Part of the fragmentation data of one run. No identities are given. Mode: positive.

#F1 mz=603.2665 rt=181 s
98.9730|33.7,145.0543|36.1,149.1001|27.9,153.0490|27.9,159.1169|27.9
162.0722|34.9,163.0761|31.4,167.0737|33.7,181.0484|100.0,185.0422|33.7
187.1453|59.3,205.0813|38.4,217.0785|34.9,242.0183|27.9,263.0784|31.4
263.1226|43.0,263.1449|30.2,265.1036|53.5,265.1454|30.2,288.1437|27.9
291.1154|67.5,305.1392|27.9,311.1885|27.9,337.1062|30.2,343.0862|45.3
365.1335|71.0,400.2582|31.4,403.1605|41.9,409.2458|27.9,426.6616|27.9
519.1751|31.4,520.1813|30.2,527.5897|27.9,570.0977|40.7,600.2198|32.6
600.7018|39.5

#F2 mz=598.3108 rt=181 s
103.0572|7.9,119.0671|7.9,129.1042|7.9,132.0919|9.4,145.0632|12.2
167.0730|20.1,173.0601|17.0,180.0880|24.0,190.0639|14.6,191.0674|11.2
201.0536|9.7,205.0867|39.8,211.0946|9.1,217.0867|12.8,223.1006|10.9
235.0936|25.2,247.0934|11.2,265.1073|100.0,266.1123|27.7,283.1509|8.2
295.0867|9.7,303.1118|7.9,307.0970|8.5,310.6766|7.9,315.0885|10.3
316.0968|10.3,316.2488|7.9,330.1258|13.7,337.1353|7.9,401.1585|51.4
402.1629|17.0,484.7521|9.7,502.1702|8.8,519.1642|8.2,527.7221|8.5
539.5298|9.4

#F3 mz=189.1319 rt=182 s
97.1007|17.3,101.0962|4.9,107.0840|9.1,125.0963|100.0,126.1015|8.2
135.0781|10.6,143.1055|8.4,153.0898|7.3,171.1012|47.9,172.1046|8.4

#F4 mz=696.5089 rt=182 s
107.0840|17.2,133.0857|33.8,153.0589|15.9,161.0916|16.5,177.1078|27.6
178.1156|17.2,193.1271|19.3,225.1268|16.5,227.0836|16.5,245.0702|19.3
265.1657|32.4,267.0956|15.9,289.0489|15.9,327.1891|18.6,345.2217|16.5
351.1730|17.2,366.1515|26.9,401.1234|15.9,413.2292|21.4,420.5115|18.6
439.1915|16.5,485.2884|22.8,509.2227|23.4,513.1433|16.5,524.3113|19.3
525.8056|20.0,573.1875|16.5,580.8096|18.6,594.5261|18.6,619.4027|19.3
630.5959|18.6,636.9927|17.2,657.3599|17.9,679.4139|100.0,680.4081|36.5
681.4180|19.3

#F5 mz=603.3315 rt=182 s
189.0411|4.4,209.0481|26.7,227.0584|36.8,228.0599|6.0,245.0697|58.3
263.0798|19.4,415.1644|100.0,416.1666|25.0,417.1687|5.6,433.1730|4.7

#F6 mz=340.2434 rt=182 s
93.0668|6.6,95.0877|6.0,105.0337|22.8,115.0384|6.3,125.0967|5.7
133.0830|12.0,136.0352|6.0,140.0576|6.0,149.0977|6.0,151.0974|6.0
153.0859|6.8,155.0995|12.5,163.0749|100.0,164.1060|6.6,177.1110|13.1
181.0509|27.1,183.0932|6.6,189.1087|6.0,199.1217|6.3,205.1307|7.4
221.1413|13.1,245.0744|6.3,245.2986|7.1,249.1060|6.8,252.1938|6.3
257.1018|6.3,261.1375|6.0,281.1501|7.7,305.2582|8.0,306.1470|9.4
320.1622|9.7,321.1554|6.6,327.2035|6.3,337.1172|8.5,338.1095|64.6
338.1931|13.7

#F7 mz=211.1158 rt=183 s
91.0568|23.6,95.0839|40.4,105.0345|52.8,105.0753|32.6,109.0679|23.6
109.0982|23.6,111.0497|41.6,117.0710|25.8,121.0659|23.6,121.1031|22.5
127.0769|23.6,129.9913|25.8,133.1031|23.6,135.0831|41.6,135.1162|62.9
136.1211|29.2,138.1232|25.8,141.0216|22.5,141.0500|22.5,147.0630|24.7
149.0613|100.0,150.0547|29.2,151.1148|24.7,152.1134|23.6,153.0934|31.4
157.0895|24.7,165.1596|24.7,166.0653|25.8,175.1489|44.9,177.1342|27.0
181.0892|30.3,193.0774|24.7,197.0537|25.8,204.0700|29.2,209.0804|23.6
209.1512|23.6

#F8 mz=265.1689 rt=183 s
97.0648|13.8,102.0458|24.4,105.0712|16.9,118.0605|15.0,125.0656|17.5
130.0775|14.4,131.0475|14.4,145.0641|13.8,155.0677|13.8,167.1129|15.6
171.0963|15.0,173.0591|13.8,173.0968|13.1,175.0379|15.6,175.0695|14.4
175.1129|15.6,181.0917|15.0,187.1101|25.6,190.0628|33.1,191.1067|15.0
197.1158|26.9,200.0851|14.4,203.1452|13.1,205.0847|58.2,207.1328|27.5
209.1163|100.0,217.0822|14.4,228.1709|15.6,229.1029|13.1,230.0638|14.4
235.0726|14.4,245.0731|14.4,247.0487|15.0,249.1468|26.9,263.0823|18.8
263.1169|39.4

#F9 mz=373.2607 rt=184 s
95.0867|6.0,107.0867|5.3,109.1017|18.8,119.0842|4.4,121.1008|8.0
133.1024|8.3,135.1174|22.3,137.0953|5.4,160.1370|6.7,175.1484|8.2
179.0688|6.7,187.1046|5.7,193.1588|34.2,194.1617|8.9,211.1695|100.0
212.1718|15.1

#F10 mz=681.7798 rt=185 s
143.1172|5.6,307.1545|11.8,337.1059|32.7,338.1112|11.5,339.1888|4.9
365.1370|100.0,366.1382|20.3,367.1392|4.1,367.2115|4.7,381.1942|5.9
516.2982|5.5,617.1388|4.1,634.2962|4.1,634.3412|4.1

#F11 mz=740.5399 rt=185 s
105.0366|24.8,117.0731|31.6,133.0823|30.8,177.1088|21.4,178.1157|27.4
186.1269|20.5,211.1080|23.9,221.1420|22.2,224.0483|21.4,237.0306|22.2
252.0739|20.5,265.1614|30.8,279.1901|22.2,288.1709|26.5,300.1779|21.4
305.1402|22.2,307.1455|25.6,395.2112|23.9,425.2174|22.2,431.1622|26.5
442.7362|26.5,486.2974|28.2,607.8491|21.4,617.1437|23.1,618.8242|22.2
664.7210|25.6,666.3931|23.1,667.3205|23.1,669.6613|24.8,670.3972|21.4
679.4105|26.5,686.5701|21.4,714.1870|21.4,723.4335|100.0,724.4371|24.8
738.3939|21.4

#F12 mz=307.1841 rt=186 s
133.0649|75.9,139.0501|72.4,155.1073|69.0,162.0368|72.4,176.0125|75.9
177.0877|65.5,181.0945|100.0,187.1147|82.7,202.1097|62.1,209.1051|72.4
211.0762|69.0,215.0840|72.4,222.1270|75.9,228.0748|75.9,230.1091|82.7
230.1422|69.0,235.1671|72.4,238.0234|72.4,239.0521|65.5,241.0605|65.5
247.0930|82.7,248.0841|65.5,249.0401|65.5,249.1509|89.7,254.0570|79.3
265.1028|51.7,269.0553|79.3,271.1416|65.5,287.1323|65.5,294.8785|69.0
300.1080|65.5,305.1432|51.7

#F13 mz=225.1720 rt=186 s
95.0858|5.5,105.0711|6.6,107.0471|5.7,109.0990|9.1,111.0811|11.2
119.0849|8.4,119.9495|5.7,123.0778|8.7,127.0730|10.5,135.1160|8.7
137.0958|21.2,138.1021|8.4,141.1255|5.7,145.1093|6.4,147.1163|8.9
155.1096|6.8,161.9482|6.1,163.1133|13.4,165.1290|9.1,167.1437|8.9
180.0365|5.9,181.0490|6.1,189.0916|9.6,189.1297|10.7,192.1116|5.7
193.0718|5.9,205.1278|8.0,207.0325|8.9,207.1383|100.0,208.1389|15.9
209.0130|7.1,209.1527|10.5,210.0087|7.7,219.0441|6.1,223.0990|15.5
223.1293|12.1

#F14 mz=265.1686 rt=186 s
97.0990|56.8,99.0858|45.5,102.0525|43.2,116.0578|43.2,121.1054|100.0
128.9416|50.0,129.0748|43.2,143.0902|50.0,147.1256|52.3,156.0570|47.7
156.1116|50.0,165.0164|45.5,168.0696|54.5,173.1117|97.7,189.0935|59.1
189.1261|77.3,191.1071|54.5,201.0751|45.5,206.0885|65.9,207.1288|45.5
210.1297|47.7,210.9923|47.7,212.0188|52.3,215.0285|50.0,217.0800|75.0
221.0378|43.2,225.0104|45.5,226.0883|45.5,227.0759|52.3,231.1387|59.1
233.1135|47.7,247.1322|52.3,249.1456|86.4,253.1829|43.2,263.0567|47.7
263.1198|79.5

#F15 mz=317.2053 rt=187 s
93.0687|6.9,105.0332|31.0,105.0691|6.1,107.0494|16.3,109.0308|6.4
110.0775|5.5,118.9217|5.3,124.9877|6.4,125.0636|5.3,125.0922|5.3
132.0531|6.4,133.0641|6.6,149.0601|100.0,150.0609|14.7,151.0628|5.5
161.0538|5.3,163.1040|5.5,174.0895|5.5,176.1205|5.5,183.0474|5.5
186.1430|6.4,192.0234|5.5,199.0261|5.5,201.0958|5.5,219.0971|6.9
225.1685|5.8,238.1398|5.8,255.1132|5.5,267.1605|6.9,272.0506|7.5
279.1667|5.5,281.1834|6.6,283.0967|9.4,287.2029|5.8,301.1075|6.4
315.2313|5.5

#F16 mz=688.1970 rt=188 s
114.0298|46.1,123.0834|53.8,129.1049|53.8,132.1046|51.9,147.0798|46.1
173.1176|50.0,181.0478|100.0,199.0625|46.1,207.0641|84.6,239.1349|55.8
244.1322|51.9,276.0924|48.1,313.0851|69.3,341.2104|46.1,343.1014|53.8
349.1817|46.1,365.1324|71.1,391.7085|67.3,403.2028|51.9,407.2032|46.1
485.2685|50.0,573.4205|53.8,600.8153|51.9,616.9209|61.5,624.8373|57.7
631.3897|48.1,632.3908|55.8,642.5844|59.6,646.3749|48.1,646.8198|50.0
649.2339|67.3,663.8749|53.8,681.3702|50.0,685.3896|96.2,685.6998|53.8
686.4595|71.1

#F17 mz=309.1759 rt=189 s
93.0457|7.3,98.0948|6.0,105.0325|7.3,105.0691|6.0,109.0745|6.0
115.0554|7.3,118.0561|6.9,121.0395|6.0,121.0670|8.8,137.0621|6.9
137.0947|6.0,145.0399|7.6,149.0588|6.3,151.0829|7.3,159.1169|9.1
175.1431|6.9,197.1374|6.0,202.0980|6.3,209.1122|11.8,211.0848|9.1
221.1237|6.0,225.1418|6.3,235.1640|6.0,246.1588|6.3,266.1898|6.3
266.3195|8.5,269.0193|6.0,274.1041|7.3,275.0958|6.9,290.1384|6.3
291.1329|100.0,292.1366|44.4,292.1885|8.2,299.1305|6.6,307.1496|19.3
307.2031|6.3

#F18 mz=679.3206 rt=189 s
130.0729|6.4,133.0684|6.4,141.0901|6.1,151.0403|9.2,165.0650|6.1
175.0773|7.1,197.1318|6.4,198.9841|6.4,223.1059|7.4,249.1405|6.4
284.1517|6.4,335.1805|6.4,337.1024|73.2,338.1076|23.2,339.1100|8.9
351.1687|6.1,363.1826|6.4,365.1339|100.0,365.1916|6.1,366.1359|26.8
367.1409|6.9,367.2034|8.4,374.0864|6.1,383.1115|7.1,437.6971|6.6
440.1295|6.6,449.5265|6.4,456.7763|6.4,495.1466|6.4,496.6918|6.1
518.1247|6.6,522.2966|6.9,532.2947|6.4,550.8988|6.9,620.8583|7.4
670.7780|6.4

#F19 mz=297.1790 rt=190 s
97.0697|7.4,98.0693|6.4,105.0685|13.8,107.0493|73.7,108.0491|13.5
111.0424|6.6,111.1136|6.4,115.0527|8.8,118.0907|6.6,123.0990|7.4
125.0967|6.6,131.0544|6.9,133.0644|100.0,134.0668|9.0,135.0785|11.1
149.0977|6.6,154.0913|6.9,158.1028|6.9,159.0843|6.9,167.1084|6.6
170.0862|6.9,174.0922|6.9,177.0894|12.5,191.1058|13.3,195.1022|17.8
203.1100|6.6,217.1563|6.9,226.0377|6.6,244.8785|6.6,245.0808|7.7
257.1242|7.2,257.2467|15.9,263.1687|6.6,282.1837|11.4,295.0984|7.2
295.1516|6.6

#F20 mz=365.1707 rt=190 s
99.0779|66.6,117.0688|50.0,127.0366|54.8,131.0475|54.8,135.0446|50.0
137.0574|50.0,138.0633|52.4,153.0835|47.6,159.0342|47.6,162.0709|95.2
163.0736|57.1,177.0427|50.0,190.1273|47.6,192.0682|47.6,195.0911|52.4
211.1527|47.6,227.0461|52.4,231.0843|47.6,243.0973|88.1,243.1424|57.1
245.0714|57.1,245.1088|61.9,271.1188|57.1,277.0945|52.4,284.0848|59.5
290.0911|61.9,291.1238|50.0,313.1159|61.9,318.1007|57.1,318.8707|54.8
327.2036|50.0,343.2226|54.8,345.1380|100.0,345.1886|52.4,347.2249|61.9
363.1972|97.6

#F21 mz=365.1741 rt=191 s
97.9925|30.3,102.0465|27.6,111.0832|30.3,117.0602|29.0,119.0565|29.0
122.0336|36.9,131.0498|32.9,137.0623|100.0,154.0641|31.6,160.9880|32.9
164.0746|36.9,167.0660|27.6,168.1032|30.3,177.0547|32.9,183.0825|29.0
185.0813|35.5,197.1123|27.6,199.0851|38.2,201.0649|27.6,203.1124|32.9
205.1307|27.6,213.1145|29.0,221.1118|29.0,222.0855|32.9,225.0940|30.3
232.1372|36.9,243.0941|56.6,261.1311|38.2,267.1514|29.0,294.2199|32.9
295.1277|29.0,315.1396|38.2,323.1523|34.2,327.1684|35.5,350.1747|39.5
363.1726|69.8

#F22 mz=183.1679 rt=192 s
83.1064|6.3,95.0138|12.0,96.0103|5.7,109.0661|6.6,110.0338|8.2
123.0095|7.3,123.0452|8.5,123.0866|4.4,125.0588|9.5,127.0375|5.4
139.0359|13.2,139.1133|4.7,140.0435|6.0,141.9604|7.3,147.0798|6.3
153.0536|22.1,155.1072|7.6,156.1383|100.0,157.1367|18.9,163.0278|6.3
165.0445|6.6,166.0268|6.3,171.0616|6.0,172.0703|6.9,181.0493|76.7

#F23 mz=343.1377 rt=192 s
94.0379|4.8,105.0330|36.1,106.0373|12.1,107.0517|4.8,109.0300|6.3
110.0338|5.4,132.9675|8.8,136.1210|5.4,137.0597|11.3,140.0482|5.0
141.0995|5.2,149.0623|8.8,152.0692|5.0,153.0613|5.2,155.0750|9.4
155.1072|5.8,163.0753|100.0,164.0769|9.0,167.1022|4.8,181.0496|50.5
182.0512|4.8,185.1164|5.0,188.0985|5.4,199.0570|9.0,230.0758|5.2
239.0427|5.2,251.2019|10.0,265.0199|14.0,267.1313|6.5,283.0232|9.6
283.0836|8.3,295.1413|5.0,307.2135|5.2,309.1716|7.3,325.0925|24.4
326.0945|6.1

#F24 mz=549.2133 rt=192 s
131.0475|4.1,146.1891|4.8,167.0685|4.3,181.0501|15.7,182.0858|4.8
183.0581|4.1,192.0482|4.4,215.0694|4.1,233.0779|6.8,271.0514|4.6
283.1873|4.6,337.1043|100.0,338.1069|30.9,339.1065|5.1,343.1048|9.4
365.0929|4.1,365.1348|8.0,366.1358|4.1,405.0677|4.4,407.7389|4.1
440.1378|6.0,442.1757|5.1,446.1666|4.4,483.7764|4.1,495.2572|4.8
509.0996|5.3,529.3127|4.6,546.6458|4.6

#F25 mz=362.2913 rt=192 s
105.0341|23.0,107.0861|6.1,119.0844|9.3,123.1178|8.6,124.1223|6.4
125.0944|6.4,133.0992|6.6,137.0919|6.4,137.1295|15.4,149.1316|11.5
152.0447|6.6,163.0754|66.0,163.1142|6.6,164.0779|9.8,183.1452|9.3
190.9725|6.4,200.1215|6.4,212.1317|8.8,214.1456|11.2,215.1805|23.7
216.1788|12.7,233.1907|41.3,248.0934|6.6,250.0891|10.0,251.1997|77.0
252.2022|9.5,266.0438|6.4,269.2127|13.7,280.2302|20.0,281.2222|7.3
308.2233|48.9,309.2162|6.4,326.2327|100.0,327.2404|13.9,328.2401|11.7
344.2445|12.0

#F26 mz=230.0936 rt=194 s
99.0443|4.3,105.0329|44.6,105.0712|4.5,106.0372|9.9,116.9979|4.1
122.0644|5.1,127.1106|4.3,139.1158|4.3,147.1185|4.3,149.0600|100.0
150.0620|14.6,150.0899|4.9,150.1264|5.1,151.0644|6.9,153.0909|4.1
160.9937|4.3,163.0280|4.1,178.9997|10.3,180.0073|4.5,181.0411|5.3
193.1272|6.7,202.0473|4.7,204.9771|4.7,205.2163|4.1,209.0678|8.9
211.0970|96.8,212.1017|17.2,212.1328|4.1,213.1205|5.1,215.0183|4.3
220.0843|5.7,224.0305|4.1

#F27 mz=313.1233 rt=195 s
105.0337|27.8,107.0594|5.4,109.1046|5.4,113.0173|7.3,125.0612|5.4
132.8288|6.5,134.0000|7.3,147.0848|5.9,149.0128|5.9,149.0604|100.0
150.0627|25.4,151.0403|22.2,183.1011|6.2,189.0925|6.2,191.1348|5.9
195.1063|7.0,220.8105|6.5,226.1185|5.7,228.1020|5.9,236.1225|6.5
249.1469|5.7,253.0314|6.2,255.1039|6.8,257.1307|6.8,261.1877|7.0
263.1596|7.0,274.0484|6.5,275.1634|7.6,277.1831|5.7,279.2002|7.6
290.0404|6.5,293.1979|7.8,294.1962|5.7,295.0858|8.9,297.2116|5.7
299.1823|6.2

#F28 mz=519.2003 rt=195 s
95.0510|48.9,124.0782|62.8,143.0880|48.9,148.0872|58.2,152.0424|48.9
167.0730|60.5,190.0999|48.9,191.0990|58.2,205.0540|51.2,226.1065|53.5
233.0737|53.5,233.1137|48.9,257.0383|60.5,262.0670|51.2,282.0879|58.2
291.1598|51.2,300.1150|58.2,305.1473|58.2,309.1201|100.0,309.1603|53.5
312.0381|48.9,347.1456|53.5,359.1043|93.0,361.2400|53.5,362.1437|51.2
365.1350|60.5,380.1056|60.5,402.1700|74.5,415.1434|58.2,463.2753|60.5
480.4983|60.5,486.2639|62.8,507.5042|62.8,513.2850|83.7,513.5148|53.5
517.2918|67.5

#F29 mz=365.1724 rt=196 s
91.0544|43.8,105.0305|41.7,105.0733|54.2,120.0890|45.8,133.0971|43.8
139.0525|41.7,139.0736|43.8,150.0631|47.9,164.0806|52.1,167.0694|85.4
185.1139|47.9,195.1328|43.8,199.1476|41.7,200.2342|52.1,214.1201|56.2
229.0161|41.7,233.0500|43.8,243.1008|100.0,244.0952|41.7,265.1433|45.8
267.1607|97.9,269.2152|54.2,277.1840|50.0,286.0385|43.8,291.1758|43.8
291.2029|43.8,303.1397|60.4,309.1669|45.8,310.1830|45.8,317.1017|43.8
333.1356|43.8,345.2294|45.8,349.1971|89.6,350.2009|64.6,355.7028|43.8
363.1833|50.0

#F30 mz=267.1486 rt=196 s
97.0658|24.7,105.0692|39.8,119.0845|24.7,121.1021|29.0,145.0999|23.7
154.9440|23.7,172.1226|30.1,175.0880|22.6,179.1069|25.8,183.0692|23.7
189.1269|24.7,191.1052|30.1,192.1091|23.7,194.1315|25.8,197.0287|26.9
198.0710|29.0,205.0967|23.7,205.1239|23.7,211.0619|24.7,218.1009|28.0
221.1179|24.7,223.8878|26.9,224.0723|23.7,226.0777|24.7,227.0318|35.5
228.1410|30.1,231.1319|47.3,237.2512|26.9,243.0310|32.3,243.0558|25.8
245.0446|63.4,246.0530|26.9,249.1486|52.7,250.1595|24.7,265.0318|28.0
265.1410|100.0

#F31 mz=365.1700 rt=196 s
99.1136|38.6,109.0621|31.4,109.1036|32.9,150.0583|31.4,155.1074|34.3
167.0636|32.9,173.0524|30.0,185.0760|32.9,193.1190|31.4,195.0996|28.6
196.0782|30.0,201.0735|28.6,205.0797|31.4,213.0178|30.0,228.1410|28.6
243.1395|38.6,252.1404|35.7,252.2042|37.1,255.1770|28.6,268.1594|38.6
269.1076|40.0,274.0912|34.3,282.0812|30.0,286.1126|28.6,291.1487|54.3
291.2132|37.1,301.0992|44.3,302.1817|30.0,307.1432|31.4,309.1570|28.6
313.6768|42.9,320.1111|30.0,327.2271|32.9,342.8987|35.7,362.8683|30.0
363.1828|100.0

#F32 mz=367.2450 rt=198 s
195.1003|5.0,205.0783|5.2,251.1269|25.9,265.1357|4.3,309.1655|8.1
341.1363|4.2,350.1725|5.2,365.1363|100.0,365.1908|7.6,365.2303|4.8

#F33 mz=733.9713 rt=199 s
112.0871|57.4,147.0509|57.4,159.1093|89.4,215.1072|78.7,231.1707|100.0
243.1378|83.0,245.1533|57.4,248.0527|57.4,255.1703|57.4,284.1314|61.7
298.0448|59.5,332.9829|63.8,383.2141|65.9,407.2131|78.7,414.1956|59.5
447.2418|97.9,447.8418|57.4,454.2514|57.4,461.2444|55.3,487.2489|91.5
504.2730|65.9,506.7516|57.4,510.2845|61.7,553.1951|59.5,561.9901|61.7
569.2684|55.3,575.2923|93.6,579.2740|87.2,582.8105|63.8,601.1811|61.7
620.7244|57.4,645.3394|57.4,674.9294|59.5,696.8708|61.7,729.7264|59.5
732.3724|65.9

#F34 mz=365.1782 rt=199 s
99.0403|32.2,116.0620|25.3,123.0438|24.2,137.0993|33.3,139.0734|31.0
145.0638|25.3,151.1023|25.3,161.0916|26.5,168.0748|25.3,176.0862|23.0
181.0757|31.0,181.1212|27.6,195.1021|29.9,198.0904|24.2,207.0826|29.9
211.0934|23.0,215.1393|25.3,227.1389|34.5,243.1033|25.3,251.1242|100.0
252.1243|40.2,269.0910|23.0,269.2313|29.9,271.0939|23.0,274.1337|31.0
288.7143|27.6,291.1567|29.9,297.2250|26.5,309.1645|65.5,310.2317|24.2
317.1439|28.7,326.2296|27.6,327.2250|24.2,340.1940|33.3,347.1725|27.6
348.1869|27.6

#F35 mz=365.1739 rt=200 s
95.0645|36.2,97.0265|34.8,97.0598|31.9,99.1135|31.9,107.0491|27.5
109.1056|33.3,121.0648|30.4,125.0633|27.5,133.1222|31.9,135.0815|30.4
163.0726|29.0,177.1273|29.0,190.0614|34.8,199.0991|29.0,218.0801|36.2
233.0893|29.0,234.1194|37.7,242.1173|29.0,243.0970|59.4,251.0962|33.3
251.1262|91.3,270.0998|29.0,278.1048|30.4,282.0743|37.7,291.0976|37.7
291.1586|43.5,293.1364|53.6,301.0799|34.8,304.1061|31.9,309.1664|100.0
309.2136|29.0,310.1827|29.0,331.1892|29.0,349.1894|33.3,356.6743|40.6
363.1843|47.8

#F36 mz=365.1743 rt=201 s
96.9209|33.3,107.0512|26.9,108.0243|33.3,112.9941|25.6,118.9457|30.8
119.0845|30.8,123.0395|25.6,132.0738|29.5,143.0809|28.2,151.0805|35.9
165.0881|26.9,168.1162|32.1,179.1042|30.8,185.1058|47.4,207.1319|32.1
221.1593|29.5,234.0801|28.2,240.0153|32.1,243.0989|33.3,249.0420|29.5
251.0744|26.9,251.1229|100.0,253.1896|28.2,258.0146|26.9,260.0914|26.9
307.2626|28.2,309.1752|28.2,310.1614|28.2,310.2110|26.9,313.0961|26.9
331.1862|33.3,341.7657|39.7,349.1955|26.9,363.0783|29.5,363.1415|28.2
363.1829|71.8

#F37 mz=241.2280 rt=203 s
93.0688|32.8,105.0339|91.4,109.1036|58.6,123.1174|70.7,124.1224|36.2
126.0503|41.4,127.1105|43.1,135.0815|37.9,143.1022|36.2,161.0968|36.2
163.0748|100.0,169.0920|44.8,181.1320|34.5,185.0705|44.8,191.1512|36.2
195.0578|32.8,201.0424|36.2,204.1382|41.4,205.0397|36.2,205.1935|39.7
207.1409|67.3,207.1718|39.7,209.1552|39.7,213.0682|32.8,219.0884|46.6
220.0968|55.2,221.1299|36.2,225.1488|65.5,239.0490|36.2

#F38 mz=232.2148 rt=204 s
88.0722|17.8,90.0441|15.6,105.0340|28.9,106.0842|58.5,107.0923|16.3
117.0903|18.5,118.0908|14.8,128.0663|28.9,129.0704|18.5,137.1366|14.8
141.0902|15.6,147.0510|14.8,154.9093|14.8,155.1222|15.6,161.0993|14.8
163.0762|31.1,171.1389|100.0,172.1451|17.0,173.0477|19.3,173.0979|18.5
175.1169|17.8,187.0422|16.3,187.1210|17.0,189.1362|20.7,195.1300|17.8
199.0740|17.8,201.1017|17.8,205.9204|15.6,209.0908|18.5,215.0706|32.6
216.0270|15.6,216.1409|17.8,224.1496|17.0,225.1031|18.5,226.1125|15.6
230.0397|23.0

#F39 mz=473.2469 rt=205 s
91.0506|60.0,111.0791|57.1,113.0723|60.0,114.1042|57.1,122.0359|57.1
129.0998|60.0,132.1151|65.7,133.0879|57.1,139.0782|57.1,147.0751|65.7
147.1185|57.1,166.0884|57.1,176.0996|60.0,180.0553|57.1,219.1179|74.2
233.0822|97.1,245.1058|68.6,247.0582|62.8,247.0894|97.1,249.1469|57.1
263.1342|65.7,284.0815|80.0,303.1224|60.0,317.1619|60.0,327.1570|65.7
345.1555|71.4,355.1418|100.0,370.1517|60.0,372.1166|62.8,380.1483|65.7
382.0501|62.8,394.1367|65.7,420.7932|74.2,425.1438|60.0,427.2412|60.0
429.2531|60.0

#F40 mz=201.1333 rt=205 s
101.0598|38.2,111.0441|100.0,129.0547|59.0,130.0588|6.0,137.0957|4.7
155.1062|8.6,183.1035|6.3

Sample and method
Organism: Homo sapiens
MS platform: maXis
Preparation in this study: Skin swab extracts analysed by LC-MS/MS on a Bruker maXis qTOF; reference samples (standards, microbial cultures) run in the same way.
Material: skin swab
Dataset: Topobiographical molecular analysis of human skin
